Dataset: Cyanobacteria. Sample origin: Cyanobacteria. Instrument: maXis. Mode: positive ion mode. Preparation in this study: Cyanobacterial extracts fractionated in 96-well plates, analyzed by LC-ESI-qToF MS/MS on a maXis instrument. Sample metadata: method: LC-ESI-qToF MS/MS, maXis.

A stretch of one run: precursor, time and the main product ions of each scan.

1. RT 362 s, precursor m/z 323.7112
107.0893:5 155.1089:6 169.0639:4 171.1012:4 183.0933:4 191.0762:4 192.1064:4 197.0836:4 209.1586:4 211.1029:4 219.0670:3 222.1380:5 223.2040:3 224.1505:5 225.1944:4 235.1600:3 239.1394:4 239.8522:4 252.1203:3 266.1638:4 267.1701:4 268.1504:5 283.1674:4 284.3018:4 285.1212:4 289.1744:3 293.0485:3 294.6757:3 297.2399:4 310.1467:4 313.1081:4 320.9777:3 321.1852:4 323.7121:100

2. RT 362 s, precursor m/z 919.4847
111.0483:5 136.0741:4 226.9598:4 237.3010:4 252.0413:4 293.0962:4 295.0037:4 300.0736:4 343.2415:4 396.0960:4 427.1049:4 427.1790:4 430.2940:4 468.2260:4 482.2465:4 487.9883:5 565.9694:4 576.8387:4 622.8043:4 628.4288:4 638.0786:4 638.1791:4 655.7630:4 658.0480:4 674.7845:4 677.3769:4 677.9802:5 678.2888:4 821.0491:4 837.5188:5 872.4117:4 892.4869:5 898.9370:4 901.4745:4 917.5161:4 919.4924:100

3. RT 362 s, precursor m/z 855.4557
119.0840:3 145.0741:3 170.0875:3 171.1038:4 196.0652:3 226.9538:3 271.1698:4 278.2644:3 301.1708:3 342.1548:3 347.2385:3 393.2575:3 422.2092:3 452.5011:4 469.2255:3 476.3476:3 500.2856:3 539.2459:3 539.2783:3 544.3829:3 552.2392:4 582.4010:3 597.3497:3 608.4609:3 617.3138:3 617.3583:3 630.4573:4 656.2829:3 714.4305:3 739.3402:3 781.6722:3 791.5818:3 797.4940:3 853.4950:3 853.5589:4 855.4583:100

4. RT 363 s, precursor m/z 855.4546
131.0880:3 149.1046:3 164.9237:2 165.0899:2 213.0765:2 233.0774:2 237.0773:2 282.1552:2 288.0825:2 292.1601:2 323.7038:2 377.3060:2 394.1736:2 420.8849:3 427.1790:2 443.2362:2 469.1997:2 499.2936:2 518.5881:2 526.3160:2 529.2236:2 575.2150:2 595.3085:3 615.2983:2 626.3853:2 645.3176:3 657.3898:2 749.5098:2 810.7325:2 814.0280:2 836.3043:2 837.4528:4 838.4752:4 853.3963:2 853.5018:2 855.4619:100

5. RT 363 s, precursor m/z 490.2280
126.1010:6 155.0703:6 155.0876:7 162.0283:5 181.1062:5 206.1791:8 216.0585:5 228.0674:6 246.0464:5 267.2062:5 273.1429:5 288.9225:5 323.7197:6 331.2082:6 353.2270:5 356.9394:5 357.1349:5 357.1950:5 361.2685:5 366.1528:9 368.1595:5 378.6523:5 379.6521:5 389.2976:5 391.3105:5 401.1565:5 401.2017:5 410.0792:4 424.1885:4 424.2720:5 424.3294:5 437.1655:6 459.7261:5 487.4171:7 488.3577:9 490.2336:100

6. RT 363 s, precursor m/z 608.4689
139.1103:4 196.1304:5 224.2005:6 225.2052:4 252.1959:100 253.1996:19 365.2809:48 366.2830:9 478.3643:17 479.3672:5 591.4484:6 592.4522:4

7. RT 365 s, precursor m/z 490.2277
120.8582:8 129.0657:9 149.0583:10 155.1074:8 158.8598:9 161.0620:9 169.0975:7 171.1031:8 197.1367:11 226.9478:8 229.1566:9 265.0635:10 291.1880:7 313.1010:9 323.7170:18 324.7213:11 326.0818:8 337.1742:8 341.1469:8 349.1508:8 385.1076:12 385.6779:9 394.2604:8 399.3304:8 408.8871:14 425.2111:9 436.2089:9 457.2077:9 460.2021:8 468.6566:10 479.0442:10 479.2794:8 487.3221:10 488.1817:9 488.3224:8 490.2327:100

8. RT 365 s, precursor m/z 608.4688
139.1113:6 222.1847:3 224.2009:8 250.1786:7 252.1957:100 253.1989:17 363.2594:4 365.2794:34 366.2814:11 478.3614:16 479.3698:5 480.3627:3 591.4465:4

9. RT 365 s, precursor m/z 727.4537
139.1109:9 171.1037:9 201.1298:8 230.1065:8 251.1160:7 277.1435:7 283.2114:9 287.0801:7 293.1336:7 297.1575:9 325.7297:7 368.2653:7 379.1442:9 392.2005:8 401.2534:9 405.2295:11 439.2315:7 456.1871:7 491.1761:8 523.2798:7 531.3223:10 537.1407:7 547.8055:7 557.0100:9 575.3962:9 576.7908:8 577.3263:8 599.4331:8 609.3398:9 611.6409:7 620.9631:10 642.3433:7 724.4205:8 724.9634:7 725.3654:9 727.4559:100

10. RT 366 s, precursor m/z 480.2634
252.1915:8 478.2696:100 478.3642:12 480.2668:38

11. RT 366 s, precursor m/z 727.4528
123.0692:6 147.0415:8 147.0825:9 185.1131:6 289.0934:7 313.1470:8 324.1587:7 325.1842:8 337.2292:8 366.3441:6 375.1985:10 380.0982:6 386.6714:8 415.2010:6 416.2072:7 425.0923:8 444.2256:7 446.0940:7 461.3105:7 470.9731:6 485.9158:6 528.1073:8 538.2623:7 630.2362:7 630.4562:6 680.7842:7 682.8367:7 709.4556:7 725.3443:8 725.5266:8 725.6605:6 727.4578:100

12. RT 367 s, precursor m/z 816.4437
121.1013:2 139.1509:2 146.1188:2 219.0643:2 226.9581:2 239.0764:2 244.1347:2 277.1338:2 289.1544:2 299.1335:2 352.2443:2 383.2357:2 390.1988:4 391.1061:2 391.9093:2 394.7233:2 409.2045:2 419.1437:2 468.1704:2 537.2934:2 562.0756:2 640.4691:2 676.8390:2 677.3309:2 694.3254:3 706.5807:2 714.4199:4 738.1996:2 739.4221:3 742.4100:2 759.4391:3 812.4918:3 813.4758:4 814.3578:4 814.4937:5 816.4534:100

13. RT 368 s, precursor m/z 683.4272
125.0997:9 147.0753:9 165.1335:11 187.0895:8 211.0828:9 289.1375:8 294.0853:9 295.1168:8 314.2644:8 321.1634:8 327.0891:7 329.1257:7 331.1903:8 360.2142:8 366.2102:7 379.1794:8 399.1598:9 425.8971:8 435.7190:9 463.2061:9 490.1628:7 520.4436:8 550.8329:7 577.3699:7 627.3523:9 631.3861:8 633.4128:9 649.2316:13 663.4739:8 664.2809:8 670.3623:8 680.4575:8 681.3023:9 681.3748:7 681.8286:7 683.4344:100

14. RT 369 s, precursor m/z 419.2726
119.0732:4 135.0523:4 145.9936:5 155.1892:6 161.0873:6 162.0916:5 181.1597:4 187.8659:5 189.0843:4 202.0538:4 209.0233:4 244.7588:5 245.1980:4 293.1302:7 296.2149:4 298.1463:6 300.0667:5 302.0694:5 304.1204:4 306.2096:4 311.2446:4 319.1442:4 322.1696:5 322.7198:6 323.1704:6 344.1896:4 365.2052:6 378.1993:5 381.2628:5 406.1585:5 409.2494:5 416.7106:14 417.2164:14 417.7121:6 417.7511:5 419.2776:100

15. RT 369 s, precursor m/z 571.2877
63.0767:7 95.0839:5 107.0523:7 121.0990:6 144.0572:6 154.0732:7 185.1590:6 187.1410:6 191.1835:7 221.1129:7 222.0935:7 226.9388:6 227.9562:6 235.2027:6 259.1261:7 279.1714:5 291.1914:6 291.2288:7 295.2328:8 301.1432:7 305.2110:8 339.1686:7 342.9171:7 344.6956:6 360.1723:7 373.1606:6 404.1606:6 421.1584:7 437.6523:7 472.1267:6 477.3080:6 510.0179:6 553.2825:6 568.3193:6 568.7991:7 571.2916:100

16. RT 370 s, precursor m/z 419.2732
76.0068:1 147.1718:1 151.0744:1 162.0930:2 164.1121:2 175.0570:1 180.0990:1 224.0671:1 239.2394:1 244.2610:1 293.1343:2 298.8237:1 303.1471:1 319.2225:1 322.6949:1 328.2128:1 347.1645:1 351.1805:1 354.8896:1 365.2058:2 366.2013:1 375.2293:1 388.1999:1 389.6865:1 395.2095:1 398.3144:3 399.1794:1 404.3206:2 416.2437:1 416.3103:1 416.7106:14 417.0357:1 417.2124:7 417.2959:1 417.7160:2 419.2770:100

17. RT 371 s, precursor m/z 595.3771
99.0817:9 115.1090:9 133.1098:12 149.0973:8 189.1638:9 236.1499:8 237.0376:8 243.1179:9 243.1737:7 251.2049:10 266.9786:8 267.1607:9 287.1612:9 289.1772:8 290.8452:8 291.1897:8 305.1382:8 307.1917:9 323.7074:9 346.1937:8 354.1852:7 357.9214:8 381.1842:9 382.1494:8 397.2178:9 402.8137:7 476.4651:8 509.3038:8 514.2333:8 526.3161:7 572.7787:9 575.3535:7 577.1161:10 577.4700:7 579.4083:10 595.3792:100

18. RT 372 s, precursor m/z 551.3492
147.0802:6 157.0645:6 158.1160:6 168.0926:6 171.0649:6 190.0682:6 201.1668:6 207.1033:6 214.1092:7 219.0997:6 230.0374:6 245.1547:7 257.1186:6 277.9893:6 287.1536:6 288.9380:6 291.1907:6 323.0957:6 354.0319:6 400.3177:6 403.1416:6 416.2562:7 417.2353:6 418.8954:6 419.2702:6 421.0669:9 425.2198:6 439.6868:6 465.2361:6 465.2686:8 477.2129:7 497.2996:6 511.2777:7 524.5558:8 530.3647:7 551.3564:100

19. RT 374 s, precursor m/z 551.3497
127.0347:6 137.0928:6 151.0721:6 158.9578:6 163.0813:6 183.1042:10 186.1272:7 200.0928:6 203.0735:6 210.1500:7 214.1848:8 225.1528:7 233.2264:7 266.0658:6 272.1507:6 283.0385:7 293.2089:6 301.9832:6 303.1428:6 306.1786:7 331.1577:6 340.2252:6 403.4772:6 416.7009:6 421.2200:7 440.2460:7 445.2623:8 465.2365:10 500.3617:6 522.6204:7 536.2283:8 548.2844:7 549.1622:6 549.2694:6 549.3472:10 551.3545:100

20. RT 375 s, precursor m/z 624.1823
95.0839:9 119.0862:10 133.0961:8 143.0797:10 155.1075:9 161.1319:9 192.1478:9 195.1385:18 196.1405:15 211.1492:10 213.0475:10 252.0951:9 255.1756:9 270.1648:9 278.2379:10 291.1935:9 318.0254:9 322.7021:10 333.1414:9 335.0911:11 353.0176:9 367.0750:11 376.8616:11 400.8630:9 409.9623:10 416.6985:9 417.7025:12 419.2046:11 477.1646:10 506.2724:14 549.4230:10 588.7454:11 621.3586:15 622.0300:12 622.1877:74 624.1840:100

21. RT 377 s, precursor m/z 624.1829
93.0688:3 131.0879:3 137.0647:3 164.0763:3 177.1299:3 191.1064:3 205.1972:3 213.8672:4 220.9354:3 227.1967:3 249.0834:4 252.2024:3 291.2027:4 301.2329:4 319.1975:4 337.9273:4 363.2606:4 378.8691:3 408.1631:3 424.3210:3 438.0748:4 460.7719:3 465.1821:3 468.0063:3 480.7137:4 491.1937:3 501.3633:3 506.2965:9 531.3589:3 566.1254:3 613.6801:4 621.4312:3 622.0416:4 622.1899:70 622.4715:3 624.1865:100

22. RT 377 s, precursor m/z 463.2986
131.1175:7 149.9513:8 155.0231:6 170.0303:7 171.0595:8 174.0998:6 177.0928:8 197.1869:6 199.0981:9 206.8797:6 211.0739:8 213.1258:8 222.1913:8 227.0797:6 231.0855:7 243.1210:8 249.0803:10 253.0437:7 269.0831:7 291.0114:7 322.6984:8 327.1067:7 363.1013:6 378.1915:7 379.2294:6 383.2977:8 386.0844:6 410.2523:6 416.2881:8 419.1799:6 419.2736:7 420.9786:9 425.2110:7 430.3394:6 436.7119:9 463.3030:100

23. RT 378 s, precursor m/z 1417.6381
157.0615:5 371.1579:4 438.2102:4 627.3365:4 628.4286:4 630.4556:4 643.3573:4 656.4509:4 787.4353:4 809.9730:4 816.4527:100 816.7140:4 817.4540:59 818.4486:15 819.4646:6 820.4659:4 823.2513:4 833.0268:4 842.2187:4 953.3630:4 1081.0096:4 1093.5229:4 1095.6304:4 1199.9268:4 1288.0261:4 1313.4758:4 1359.3273:4 1373.6425:4

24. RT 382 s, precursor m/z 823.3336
111.0860:46 123.0867:43 140.0819:30 167.1056:34 177.0530:41 195.1328:34 220.1670:31 221.1513:31 226.1001:31 246.1118:37 289.1506:31 325.1050:38 351.1168:43 353.1685:37 363.1657:34 378.0870:34 385.2285:38 388.2419:31 390.1302:33 401.2413:33 445.3122:36 551.3695:32 580.1602:30 663.2137:31 664.3621:41 664.4750:35 668.7137:30 704.3636:55 707.4399:69 708.7556:33 719.8766:30 757.6818:31 764.9602:33 817.4718:30 819.4635:30 823.3420:100

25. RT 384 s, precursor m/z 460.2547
126.0631:6 133.1191:5 179.1100:7 206.1249:6 209.0551:5 211.1146:5 215.1411:6 219.0959:11 223.1388:5 239.1594:5 240.1052:6 250.1778:5 259.1295:6 268.1129:5 287.0736:5 291.1916:5 291.2324:6 298.0194:5 307.1543:6 313.9081:5 315.1815:9 316.1864:6 337.1489:5 342.9321:5 375.2988:5 390.4097:6 405.0936:5 419.1110:5 419.1808:6 440.3329:7 441.3225:9 443.7309:5 457.2781:5 458.3310:7 458.3832:5 460.2609:100

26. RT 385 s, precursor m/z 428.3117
95.0936:11 96.8990:11 105.0664:8 107.0882:10 109.1012:9 117.0697:14 118.0763:8 119.0842:16 121.0661:15 128.0661:10 140.0466:8 141.0671:10 153.0891:9 159.0805:8 161.1302:8 169.1026:8 175.1253:10 183.1202:8 197.0556:9 215.1730:8 237.1722:8 245.1979:8 265.1606:8 274.1698:8 293.2254:10 294.2233:9 295.1164:8 295.1718:8 325.2490:8 331.2261:8 369.1899:8 385.1855:8 386.1782:11 412.2054:9 420.7172:8 428.3181:100

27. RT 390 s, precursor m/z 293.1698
83.9761:5 99.0440:7 121.1055:6 136.0879:6 142.1174:5 147.0316:5 160.1348:13 163.1115:5 175.1065:5 181.0154:5 181.0436:4 193.0562:7 193.1115:5 226.9536:7 227.0166:5 231.1429:5 239.8089:5 240.0802:5 251.1636:6 263.0617:7 270.1057:7 273.1262:6 273.1854:6 274.1994:6 291.1844:10 293.1724:100

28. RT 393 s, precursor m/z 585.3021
155.1072:4 156.0479:4 173.0929:3 193.1916:3 221.1452:3 226.9625:3 231.0822:3 243.9435:3 246.1458:3 269.1089:3 269.2264:3 280.2293:4 288.9212:4 289.1782:4 291.1896:4 292.2004:4 303.1906:3 315.1858:3 333.2244:3 348.1434:3 418.1709:4 427.1825:3 430.2067:4 464.2721:3 485.4368:3 486.1913:3 541.2247:3 554.6822:3 565.2444:4 567.4134:4 569.2208:3 577.2394:3 583.1063:4 583.3043:3 583.4114:3 585.3075:100

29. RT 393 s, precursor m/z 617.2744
88.0807:10 164.0837:8 177.1402:10 194.1220:9 220.1195:7 229.9975:8 233.1985:8 251.1291:9 263.1196:13 272.1206:8 284.1773:8 292.0848:8 304.0818:8 306.1800:8 307.1048:9 329.1743:8 331.2258:8 352.2360:9 427.0714:8 438.1847:10 479.3136:8 488.2953:8 491.4136:11 539.7952:8 553.7218:8 560.7257:8 561.2489:8 579.3057:13 586.7303:12 609.8156:9 613.3790:9 614.2338:9 614.3529:16 614.4803:8 615.2773:100 617.2794:74

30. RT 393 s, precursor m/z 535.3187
48.0298:8 111.0796:8 123.0822:7 136.1250:7 137.1112:7 140.0488:9 155.1083:7 159.9701:7 171.1035:10 172.0706:8 175.1673:10 192.1474:7 195.1465:7 217.1154:7 218.0929:8 250.1458:8 255.1052:8 267.1974:7 271.1497:8 291.1944:8 309.8555:7 322.7015:8 363.1957:7 365.1704:8 371.1613:7 397.2250:10 411.1229:7 417.1041:7 425.2515:7 428.1866:8 429.7322:7 454.1698:7 499.2083:9 531.4041:10 533.3126:8 535.3204:100

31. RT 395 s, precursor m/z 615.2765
135.1094:6 139.1225:7 142.0862:9 147.1122:7 158.9625:7 161.0922:6 175.1094:13 176.0798:6 185.1155:7 187.0755:7 189.1279:7 261.1093:6 263.1197:13 283.1686:6 289.1816:7 291.1979:7 305.1690:9 326.0168:7 329.1674:6 330.1548:8 347.1862:32 349.2048:7 361.2038:8 379.2485:8 419.2325:9 427.7916:8 489.7654:7 529.3512:11 560.2454:9 580.3053:7 581.3143:12 597.4318:7 599.4082:7 613.2441:9 613.3643:21 615.2818:100

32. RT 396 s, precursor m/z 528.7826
136.1297:7 137.0554:7 149.0947:10 178.1376:7 196.1314:17 197.1372:7 207.1430:6 220.1711:8 221.1720:7 226.9520:7 233.1957:7 235.0927:6 284.0869:8 284.1742:6 294.0984:6 317.1173:7 325.1839:6 340.1330:7 342.1876:7 369.6871:7 379.1982:7 382.8729:6 385.6855:7 405.2161:7 413.2686:7 419.2327:7 425.2970:8 436.2365:8 455.1715:7 493.6885:9 493.7768:9 495.7600:9 511.3307:7 519.1089:6 526.2535:7 528.7879:100

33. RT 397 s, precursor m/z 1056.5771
149.1020:10 172.0733:12 213.0705:8 249.1681:7 266.9621:7 318.1032:10 340.1844:8 356.2664:7 409.0840:8 427.2280:7 457.3011:8 487.3551:7 507.1140:8 528.7838:7 585.3482:11 601.3198:8 633.4769:7 667.3762:8 692.9729:10 707.3151:9 713.4889:8 730.4762:8 736.6637:8 844.4202:7 860.1699:8 868.4540:8 870.4785:8 944.0276:10 963.5464:9 971.5500:7 985.8312:8 1023.5112:9 1026.5712:13 1040.6444:7 1054.5914:29 1056.5804:100

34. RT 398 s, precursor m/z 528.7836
114.0820:5 141.1129:6 152.1154:6 181.1674:6 190.7981:6 192.1777:6 196.1317:13 220.1693:10 242.1378:5 248.1603:5 249.1553:7 269.1806:5 275.0070:5 307.2163:5 333.1298:7 341.1890:6 345.6859:5 362.2443:5 368.1272:5 404.2839:6 405.7137:7 413.1831:5 419.1851:10 430.1570:5 432.2141:6 436.2339:11 455.1965:6 458.8594:5 467.7195:6 483.1912:13 486.1823:5 494.7984:7 512.2072:17 519.2217:6 521.7833:6 528.7864:100

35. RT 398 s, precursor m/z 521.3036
105.0683:21 128.0682:23 145.1146:33 149.0071:17 181.0469:17 195.0936:21 196.1457:27 205.1940:20 222.1524:23 224.9134:18 232.9250:17 233.1164:21 239.0542:19 248.1644:21 268.2574:18 283.1014:18 313.2730:18 345.2161:19 359.1904:36 408.4197:21 413.3813:35 419.2648:20 424.2917:19 425.2185:29 426.7752:24 434.2652:19 449.2339:17 462.3444:19 463.2648:17 464.2639:21 465.2672:24 493.8250:17 504.3389:17 518.3735:33 519.3607:28 521.3055:100

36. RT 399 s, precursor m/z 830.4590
219.1785:3 247.1301:6 260.1708:3 265.0370:3 288.9369:3 302.1794:4 348.1951:4 361.2335:4 383.0865:4 439.1683:3 461.2152:4 492.8833:4 514.5569:3 528.7950:19 529.2921:6 529.7936:4 536.7798:4 568.4277:3 571.2019:4 637.1525:3 658.3477:3 664.4121:3 692.3644:4 696.8401:3 703.4398:3 708.3564:6 727.4309:6 756.6891:3 765.4951:4 769.7625:3 774.4294:4 783.4569:5 826.4916:29 827.4991:39 828.4987:14 830.4647:100

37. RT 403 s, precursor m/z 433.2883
93.9810:3 132.1746:3 149.0327:3 161.0998:3 162.0898:6 164.1061:4 164.9696:3 165.1107:3 180.1019:12 211.2126:3 226.9511:3 230.1818:3 230.9494:3 242.0422:3 254.0608:3 267.0857:3 271.0746:3 279.0860:3 288.9239:3 291.7383:4 293.1328:3 294.1326:3 306.1712:3 308.0998:3 320.9205:3 348.1957:3 349.3292:3 350.2000:4 355.2905:3 360.1910:3 373.1985:3 414.3304:3 419.3102:3 430.3342:3 431.2757:4 433.2919:100

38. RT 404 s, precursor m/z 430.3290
121.0267:37 142.0578:34 144.0815:32 147.0751:30 157.0714:34 162.0956:61 164.1051:100 171.0620:36 179.1830:43 180.1015:76 183.1498:35 196.0818:32 205.1687:34 221.0359:30 238.1631:29 241.0741:38 249.0865:40 251.1974:30 257.0480:36 287.7379:61 293.1368:33 293.2357:40 297.1779:39 316.1577:36 319.1405:37 332.3752:32 369.3123:34 371.1579:31 375.9733:40 398.7141:37 411.3089:30 412.3232:83 427.3145:30 428.2364:38 428.2776:34 430.3264:97

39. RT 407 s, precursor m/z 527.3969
93.0725:67 120.0826:57 121.1025:63 149.0970:57 163.0428:71 168.1411:56 181.1165:65 210.0456:65 211.1430:60 212.8060:56 220.1637:100 221.1747:100 225.1254:57 227.1813:57 267.1016:63 274.1826:62 291.1998:56 303.1766:79 335.1473:65 358.1540:62 371.1382:61 415.1660:66 418.0148:76 424.1113:67 429.1918:66 437.1801:60 461.7798:72 467.7214:62 495.2057:67 501.1753:61 506.8043:76 512.2046:67 512.7802:60 524.3993:77 525.3544:77 525.8951:57

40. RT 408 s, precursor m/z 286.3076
45.9159:3 116.0330:3 136.1156:3 141.1010:3 145.1050:2 147.0822:2 158.9635:3 159.0803:5 162.0710:3 167.0025:3 177.1343:3 183.2061:3 187.0835:2 197.1391:2 206.8908:3 209.1266:3 222.9124:2 223.9416:2 227.1393:3 229.0917:6 234.2115:3 237.0340:3 249.1867:2 252.2020:5 257.1497:3 259.0936:2 284.2937:8 284.3277:6 286.3107:100
